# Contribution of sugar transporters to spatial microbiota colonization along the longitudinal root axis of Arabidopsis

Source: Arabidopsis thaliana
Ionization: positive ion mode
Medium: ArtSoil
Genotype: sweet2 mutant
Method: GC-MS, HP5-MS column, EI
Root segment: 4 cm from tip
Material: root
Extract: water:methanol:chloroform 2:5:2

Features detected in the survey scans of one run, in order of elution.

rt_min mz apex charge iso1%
23.92 222.1 1.6e3 - -
23.92 170.0 1.5e3 - -
23.92 212.1 1.3e3 - -
23.92 329.3 8.4e3 1 33
23.92 201.1 8.2e3 - -
23.92 303.3 8.1e3 1 26
23.92 134.1 7.9e3 - -
23.92 132.0 7.2e3 - -
23.92 259.2 6.8e3 1 27
23.92 247.2 6.3e3 - -
23.92 354.3 6.2e3 - -
23.92 108.1 6.2e3 - -
23.92 185.1 6.2e3 - -
23.92 229.1 5.9e3 1 24
23.92 197.1 5.6e3 - -
23.92 99.1 5.6e3 1 14
23.92 136.1 5.2e3 - -
23.92 205.1 4.7e3 - -
23.92 302.3 4.5e3 - -
23.92 241.2 4.3e3 - -
23.92 118.0 4.0e3 - -
23.92 196.0 3.8e3 - -
23.92 139.1 3.6e3 - -
23.92 204.1 3.3e3 - -
23.92 172.1 3.3e3 - -
23.92 116.1 3.1e3 - -
23.92 92.0 3.0e3 - -
23.92 176.0 2.9e3 - -
23.92 182.1 2.6e3 - -
23.92 315.0 2.1e3 - -
23.92 345.2 2.1e3 - -
23.92 243.1 2.0e3 - -
23.92 339.2 2.0e3 - -
23.92 154.0 1.7e3 - -
23.92 285.1 1.4e3 1 31
23.93 158.1 6.4e3 - -
23.93 115.0 5.3e3 - -
23.93 368.3 5.0e3 1 35
23.93 287.2 4.8e3 - -
23.93 179.0 4.7e3 - -
23.93 273.2 4.5e3 - -
23.93 156.0 4.2e3 - -
23.93 216.2 3.7e3 - -
23.93 367.3 3.5e3 - -
23.93 178.1 3.1e3 - -
23.93 248.9 2.9e3 - -
23.93 101.0 2.8e3 - -
23.93 104.0 2.6e3 - -
23.93 353.3 2.5e3 - -
23.93 186.1 2.4e3 - -
23.93 289.2 2.4e3 - -
23.93 194.0 2.2e3 - -
23.93 202.1 2.2e3 - -
23.93 250.1 2.1e3 - -
23.93 168.0 2.0e3 - -
23.93 485.4 1.9e3 - -
23.93 166.0 1.7e3 - -
23.93 184.0 1.7e3 - -
23.93 299.1 1.3e3 - -
23.93 484.4 2.7e3 - -
23.93 188.1 2.0e3 - -
23.93 284.1 1.9e3 - -
23.93 98.0 1.8e3 - -
23.93 232.1 1.4e3 - -
23.93 291.2 1.3e3 - -
23.93 220.1 1.2e3 - -
23.93 311.0 1.2e3 - -
24.01 215.1 1.3e3 - -
24.16 156.1 1.2e3 - -
24.28 156.2 1.7e3 - -
24.36 295.0 1.4e3 - -
24.45 121.0 1.2e3 - -
24.46 95.0 1.5e3 - -
24.51 96.9 2.8e3 - -
24.61 346.1 1.9e3 - -
24.67 400.9 1.7e3 - -
24.67 295.1 5.0e3 1 30
24.67 369.1 2.8e3 - -
24.67 370.0 1.1e3 - -
24.68 429.1 8.7e3 1 43
24.68 503.1 3.3e3 1 48
24.68 431.1 3.0e3 1 34
24.68 361.1 2.8e3 - -
24.68 415.0 1.8e3 - -
24.68 505.1 1.5e3 - -
24.68 145.0 1.3e3 - -
24.68 266.0 1.3e3 - -
24.68 279.0 1.2e3 - -
24.69 271.0 1.2e3 - -
24.69 362.1 1.3e3 - -
24.76 204.0 2.9e3 - -
24.76 361.1 1.8e3 - -
24.76 143.0 1.2e3 - -
24.79 95.0 1.6e3 - -
24.85 154.0 1.2e3 - -
24.91 134.0 2.2e3 - -
24.93 87.0 1.7e3 - -
24.93 146.0 1.2e3 - -
24.94 203.0 1.2e3 - -
24.94 180.9 1.2e3 - -
24.95 179.0 3.8e3 - -
24.95 236.0 3.6e3 - -
24.95 237.0 1.5e3 - -
24.95 219.0 3.7e3 1 25
24.95 488.4 1.7e3 - -
24.95 97.0 3.0e3 - -
24.95 238.0 1.9e3 - -
24.95 99.0 1.3e3 - -
25.00 125.0 1.3e3 - -
25.01 97.0 2.7e3 - -
25.14 70.1 1.3e3 - -
25.15 156.9 1.1e3 - -
25.19 96.9 2.8e3 - -
25.47 67.0 2.0e3 - -
25.47 385.2 1.4e3 - -
25.48 129.0 4.9e3 - -
25.48 313.0 1.4e3 - -
25.48 145.0 1.5e3 - -
25.49 145.9 1.3e3 - -
25.49 88.9 1.7e3 - -
25.52 158.1 1.2e3 - -
25.69 183.0 1.2e3 - -
25.74 156.8 1.3e3 - -
25.76 96.9 3.0e3 - -
25.80 158.0 1.3e3 - -
25.81 219.0 1.4e3 - -
25.84 355.1 1.0e4 - -
25.84 431.1 2.2e3 1 39
25.84 504.1 1.5e3 - -
25.84 429.1 6.8e3 1 45
25.84 295.1 3.8e3 1 30
25.84 357.0 2.7e3 1 27
25.84 503.1 2.1e3 - -
25.84 415.0 1.6e3 - -
25.84 356.0 4.0e3 - -
25.84 369.1 2.1e3 - -
25.85 401.0 1.5e3 - -
25.85 223.0 2.0e3 - -
25.85 297.0 1.2e3 - -
25.89 316.0 1.5e3 - -
25.93 316.2 6.1e3 - -
25.94 175.1 3.3e3 - -
26.12 156.9 1.1e3 - -
26.12 206.0 1.1e3 - -
26.22 96.9 2.5e3 - -
26.28 398.3 1.2e3 - -
26.30 204.1 6.7e3 - -
26.31 397.3 2.4e3 - -
26.33 206.0 1.6e3 - -
26.34 109.0 1.4e3 - -
26.35 361.1 1.4e3 - -
26.35 97.0 2.9e3 - -
26.39 189.0 1.6e3 - -
26.40 82.0 1.5e3 - -
26.49 96.9 2.4e3 - -
26.49 206.0 1.2e3 - -
26.55 219.0 1.5e3 - -
26.58 133.8 1.4e3 - -
26.67 183.1 1.7e3 - -
26.69 383.2 1.2e3 1 26
